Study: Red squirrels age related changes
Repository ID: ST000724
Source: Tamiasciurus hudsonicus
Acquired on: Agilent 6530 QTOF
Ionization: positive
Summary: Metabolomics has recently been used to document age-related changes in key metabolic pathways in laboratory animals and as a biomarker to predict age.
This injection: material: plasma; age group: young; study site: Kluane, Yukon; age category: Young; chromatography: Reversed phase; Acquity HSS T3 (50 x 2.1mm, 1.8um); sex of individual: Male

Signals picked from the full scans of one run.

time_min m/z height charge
0.51 110.009 2.3e5 1
0.51 151.035 1.0e5 1
0.53 147.113 3.3e4 -
0.53 133.097 3.1e4 1
0.53 146.165 2.2e4 -
0.55 430.915 1.1e5 1
0.55 702.864 6.3e4 -
0.55 566.890 5.5e4 1
0.55 770.851 5.4e4 1
0.55 838.839 5.0e4 -
0.55 634.877 4.5e4 1
0.55 906.827 3.3e4 1
0.55 974.814 2.4e4 -
0.56 226.952 4.7e5 1
0.56 90.977 1.7e5 1
0.56 158.964 1.3e5 1
0.56 362.927 9.3e4 1
0.56 498.902 6.4e4 1
0.56 242.926 3.6e4 -
0.56 294.940 2.9e4 -
0.57 420.886 2.1e4 -
0.57 352.899 1.8e4 -
0.58 216.924 1.2e5 -
0.58 218.921 3.8e4 -
0.60 208.892 1.8e4 -
0.63 140.048 9.4e4 1
0.63 205.044 4.5e4 -
0.64 257.126 3.0e5 -
0.64 61.023 2.8e5 1
0.64 151.123 2.0e5 1
0.64 76.058 5.2e4 1
0.64 119.070 4.5e4 -
0.64 121.051 2.8e4 -
0.65 193.133 3.1e5 1
0.65 136.027 2.1e4 -
0.71 263.194 1.4e5 -
0.72 132.985 2.3e4 -
0.73 159.009 6.8e4 -
0.73 137.028 5.7e4 -
0.73 193.152 2.5e4 -
0.73 119.014 1.9e4 1
0.74 162.110 2.0e4 -
0.75 215.014 5.6e4 1
0.75 236.997 2.1e4 -
0.84 135.004 2.3e4 1
0.88 144.102 3.5e4 1
0.89 118.087 8.6e5 1
0.89 72.082 6.4e5 1
0.91 130.050 8.6e4 -
0.93 204.123 1.4e5 1
0.96 130.086 6.4e5 1
0.96 84.081 5.4e4 1
0.96 152.062 3.8e4 -
0.98 160.096 3.2e4 1
0.99 150.058 6.5e5 1
0.99 133.032 1.0e5 1
0.99 159.025 7.0e4 1
0.99 104.053 5.9e4 1
1.03 291.228 9.3e4 1
1.04 146.118 1.3e6 1
1.04 215.016 2.7e4 1
1.08 318.119 3.7e4 1
1.10 137.046 4.6e5 1
1.10 123.055 3.6e4 1
1.11 159.028 5.4e4 1
1.12 295.067 2.4e4 1
1.13 404.176 3.8e4 1
1.22 130.053 5.7e4 1
1.23 129.053 1.1e5 -
1.29 153.041 4.5e4 1
1.29 160.098 2.9e4 1
1.30 145.096 1.9e4 -
1.33 136.075 1.4e5 -
1.33 204.063 3.2e4 1
1.34 182.080 1.9e6 1
1.34 165.054 3.0e5 1
1.53 291.070 5.7e4 1
1.53 132.102 3.6e6 1
1.53 86.097 1.6e6 1
1.53 559.151 7.7e4 1
1.53 154.083 3.6e4 1
1.59 340.197 2.9e4 1
1.62 134.107 2.4e4 1
1.64 445.184 5.3e4 1
1.65 218.139 5.1e4 1
1.72 131.075 1.1e5 -
1.79 186.112 2.1e4 1
1.80 160.077 3.2e4 1
1.80 177.102 2.3e4 -
1.81 231.084 4.5e4 1
1.81 268.105 2.1e4 -
1.84 153.065 9.3e4 -
1.87 284.099 3.1e4 1
1.88 137.046 8.0e5 1
1.88 269.089 3.3e5 1
1.88 537.170 1.5e5 1
1.93 162.058 1.5e5 1
2.14 169.047 3.3e4 -
2.22 144.066 2.1e4 -
2.24 209.092 1.7e5 1
2.24 192.066 4.5e4 1
2.33 173.078 3.4e4 -
2.57 166.052 3.7e6 1
2.57 188.033 5.0e4 1
2.57 146.083 1.9e4 1
2.58 120.048 7.8e5 1
2.58 149.025 3.0e4 1
2.58 131.016 2.2e4 1
2.85 232.154 4.2e4 1
2.89 247.025 2.0e4 1
2.94 141.958 1.9e4 -
3.04 180.063 3.1e4 1
3.09 146.117 3.1e4 1
3.09 202.143 2.6e4 1
3.31 166.084 2.8e4 1
3.39 220.118 9.4e4 1
3.39 242.100 5.9e4 1
3.69 205.098 3.2e6 1
3.69 188.071 1.4e6 -
3.69 189.070 5.6e5 1
3.69 409.188 1.3e5 1
3.69 207.220 6.3e4 -
3.69 159.092 2.0e4 -
3.69 146.061 1.9e4 -
3.69 227.080 5.4e4 1
3.84 215.096 2.6e4 1
3.85 139.073 2.4e4 1
3.90 157.084 3.0e4 1
3.96 220.120 2.7e5 1
4.10 304.104 2.4e4 1
4.10 309.059 1.6e5 1
4.15 244.155 4.0e4 1
4.20 247.144 8.3e4 1
4.36 293.064 2.1e4 1
4.49 147.057 2.7e4 1
4.59 227.176 4.6e4 1
4.59 249.158 3.2e4 1
4.59 115.094 2.1e4 1
4.60 114.092 2.3e5 1
4.60 136.073 1.5e5 1
4.66 246.170 1.9e4 1
4.72 261.145 2.4e4 1
4.93 202.048 8.7e4 1
4.93 180.066 8.0e4 1
4.93 105.034 2.4e4 1
4.95 261.132 2.2e4 1
5.32 125.986 2.9e4 -
5.36 263.119 4.8e4 1
5.36 261.125 3.5e4 1
5.47 121.051 1.3e6 1
5.47 139.062 1.2e6 1
5.73 272.108 2.4e4 1
5.77 194.084 1.5e5 1
5.77 216.066 1.2e5 1
5.77 76.042 4.0e4 1
5.88 183.064 2.1e4 1
6.12 305.158 2.6e4 1
6.46 233.093 2.3e4 1
6.51 160.134 5.1e4 1
6.61 251.104 4.2e4 1
6.80 197.115 9.8e4 1
6.83 446.229 2.0e4 1
7.16 349.184 3.5e4 1
7.34 196.095 5.1e4 1
7.34 174.113 4.4e4 1
7.89 208.097 1.9e4 1
7.91 227.090 3.3e4 1
8.06 393.210 3.6e4 1
8.11 247.108 2.2e4 1
8.46 197.079 5.5e4 1
8.46 157.086 2.2e4 -
8.67 715.274 3.9e5 1
8.67 283.134 3.2e5 1
8.67 311.129 2.6e5 1
8.67 369.132 1.9e5 1
8.67 285.149 1.6e5 1
8.67 267.138 1.0e5 1
8.67 364.176 9.4e4 1
8.67 343.154 4.8e4 1
8.67 712.263 4.0e4 2
8.67 239.143 3.8e4 1
8.67 539.193 2.0e4 2
8.67 329.139 6.1e5 1
8.67 265.123 2.2e4 1
8.67 182.565 1.9e4 2
8.87 437.237 3.6e4 1
9.07 384.167 5.1e4 1
9.07 406.148 2.0e4 1
9.08 331.155 6.1e4 1
9.08 303.160 4.3e4 1
9.08 371.148 2.8e4 1
9.08 285.149 1.9e4 1
9.08 366.192 1.8e4 1
9.58 481.263 3.3e4 1
10.22 525.289 2.4e4 1
10.24 185.115 5.2e4 1
10.28 197.079 2.0e4 1
10.29 220.137 2.0e4 1
10.39 229.141 2.4e4 1
10.96 211.095 2.1e5 1
10.97 171.102 7.9e4 1
10.97 185.117 2.0e4 1
11.15 223.095 2.7e4 -
11.32 217.048 2.0e4 1
11.37 667.298 2.0e4 2
12.86 215.105 2.8e4 1
13.39 399.164 1.8e4 1
13.44 236.129 3.0e4 1
13.44 258.110 1.9e4 1
13.74 133.065 2.1e4 -
13.74 246.022 1.9e4 1
14.04 363.218 1.4e5 1
14.04 385.200 5.1e4 1
14.37 248.168 5.0e4 1
14.78 358.260 3.2e4 1
14.82 213.147 2.8e4 -
14.84 192.139 4.7e5 1
14.84 214.121 1.2e5 1
15.22 253.142 3.5e4 1
15.34 362.255 4.7e4 1
15.44 158.154 3.3e4 1
15.71 179.107 5.1e4 1
15.93 277.142 2.3e4 1
15.94 274.185 3.3e4 1
16.00 266.173 3.4e4 1
16.00 244.191 2.9e4 1
16.00 226.180 2.1e4 1
16.30 228.196 3.8e4 1
16.30 250.179 2.1e4 1
16.31 282.205 3.8e4 1
16.64 409.164 2.0e4 1
16.83 175.112 6.2e4 1
16.97 141.959 4.6e4 -
17.07 324.245 3.7e4 1
17.08 162.626 2.3e4 2
17.26 276.200 3.4e4 1
17.46 300.200 7.9e4 1
17.54 195.102 2.6e5 1
17.54 167.070 3.3e4 1
17.61 386.291 2.2e4 1
17.64 390.286 8.3e4 1
18.02 529.314 2.0e4 1
18.03 815.335 1.1e5 1
18.03 815.086 1.0e5 2
18.04 814.836 5.3e4 -
18.04 815.836 4.9e4 1
18.15 239.162 4.7e4 1
18.32 337.106 4.0e4 1
18.34 239.163 2.7e4 1
18.42 616.178 2.4e5 1
18.53 538.281 3.9e4 1
18.53 554.247 2.1e4 1
18.54 498.290 6.5e4 1
18.54 480.278 3.4e4 1
18.58 454.244 3.8e4 1
18.59 437.201 1.2e5 1
18.59 459.200 1.0e5 -
18.59 137.060 5.0e4 1
18.59 460.210 2.5e4 -
18.60 302.216 1.8e5 1
18.60 415.213 8.1e4 1
18.60 716.420 4.1e4 1
18.60 432.239 3.8e4 1
18.60 404.302 3.5e4 1
18.78 237.148 3.6e4 1
19.01 580.370 7.3e4 1
19.02 249.184 7.1e4 1
19.03 191.180 3.2e4 1
19.03 209.191 2.4e4 1
19.03 223.206 1.9e4 1
19.18 370.296 2.3e4 1
19.21 343.296 1.9e4 1
19.28 249.183 6.0e4 1
19.28 191.180 2.6e4 1
19.43 461.216 6.1e4 1
19.43 439.234 2.5e4 -
19.43 137.060 2.5e4 1
19.44 418.318 2.8e5 1
19.46 299.201 2.1e4 1
19.69 445.332 7.0e4 1
19.69 503.336 4.8e4 1
19.77 331.189 3.0e4 1
19.85 235.169 1.9e4 1
19.86 235.170 1.9e4 1
20.03 481.354 5.3e5 1
20.03 503.336 2.1e5 1
20.03 983.679 1.2e5 1
20.03 565.305 2.6e4 1
20.15 464.285 2.0e4 1
20.19 432.334 3.3e4 1
20.21 281.174 1.5e5 1
20.21 259.191 2.2e4 1
20.21 129.055 2.2e4 1
20.21 147.066 1.8e4 1
20.25 335.220 4.9e4 1
20.53 303.194 9.6e4 1
20.53 263.201 8.1e4 1
20.54 421.221 2.3e4 1
20.62 301.217 2.3e4 1
20.62 365.137 2.4e4 1
20.71 398.327 1.9e4 1
20.72 125.987 9.2e4 -
20.74 84.960 3.4e4 -
20.81 301.142 9.8e4 1
20.81 279.163 2.4e4 -
20.86 289.155 5.8e4 1
20.86 267.173 3.6e4 1
20.87 446.349 8.0e4 1
20.88 335.127 6.9e4 1
20.88 339.251 2.6e4 1
20.97 301.142 1.4e5 1
20.97 279.162 3.0e4 1
21.04 337.234 2.0e4 1
21.14 424.343 4.8e4 1
21.17 970.701 2.6e4 -
21.18 970.932 2.0e4 -
21.24 333.205 2.2e4 1
21.25 293.210 3.2e4 1
21.27 356.280 6.4e4 1
21.28 265.178 3.4e4 1
21.30 339.251 6.1e4 1
21.30 309.204 2.9e4 1
21.40 141.959 2.4e4 -
21.41 400.343 9.3e4 1
21.45 293.210 1.9e4 -
21.47 269.209 3.4e4 1
21.53 295.224 3.3e4 1
21.56 339.194 2.0e4 1
21.57 293.209 2.1e4 1
21.57 313.235 2.3e4 1
21.59 426.359 2.0e5 1
21.60 319.225 9.0e4 -
21.60 279.232 6.6e4 1
21.60 317.209 3.1e4 1
21.65 468.310 1.4e5 1
21.65 490.291 7.1e4 1
21.65 253.632 2.0e4 2
21.67 125.986 8.8e4 -
21.70 317.209 3.4e4 1
21.71 295.227 8.2e4 1
21.71 277.216 4.2e4 1
21.71 518.324 2.0e4 1
21.72 335.220 3.1e5 1
21.72 313.237 2.3e4 1
21.72 293.209 2.0e4 1
21.77 84.960 3.4e4 -
21.77 494.325 2.7e4 1
21.79 309.205 2.3e5 1
21.79 199.170 2.9e4 1
21.79 297.243 2.6e4 -
21.80 319.225 1.0e5 1
21.83 343.226 4.4e5 1
21.83 303.233 1.8e5 1
21.83 380.257 8.3e4 1
21.83 365.209 4.5e4 1
21.83 359.192 2.2e4 1
21.84 280.159 6.7e4 1
21.84 339.159 5.2e4 1
21.84 239.133 2.8e4 1
21.84 542.323 2.4e4 1
21.84 439.310 2.3e4 1
21.84 327.151 2.2e4 1
21.84 361.236 2.2e4 1
21.86 540.309 1.1e5 1
21.87 518.326 2.1e5 1
21.87 385.203 1.1e5 1
21.87 363.222 6.2e4 1
21.87 482.325 3.6e4 1
21.87 278.639 2.2e4 1
21.88 322.245 3.0e4 1
21.89 281.247 2.7e4 1
21.90 428.374 6.2e4 1
21.92 401.199 5.8e5 1
21.92 379.217 2.8e5 1
21.92 779.408 1.9e5 1
21.92 396.243 1.1e5 1
21.92 417.166 3.1e4 1
21.92 301.217 2.9e4 1
21.93 494.326 3.0e5 1
21.93 321.241 1.6e5 -
21.94 516.308 1.5e5 1
21.94 266.640 2.3e4 2
21.95 373.236 2.9e4 1
21.97 431.315 2.2e4 1
22.01 542.323 5.5e5 1
22.01 279.648 1.1e5 2
22.01 539.313 6.2e4 2
22.01 798.978 2.8e4 2
22.01 288.634 2.5e4 2
22.01 801.986 2.4e4 2
22.01 548.300 1.9e4 2
22.02 520.341 2.1e6 1
22.04 544.340 4.2e5 1
22.04 482.325 3.0e5 1
22.04 478.293 1.8e5 1
22.04 566.322 8.1e4 1
22.04 260.639 1.9e4 2
22.05 504.307 7.5e4 1
22.05 568.339 4.9e4 1
22.05 500.276 3.5e4 1
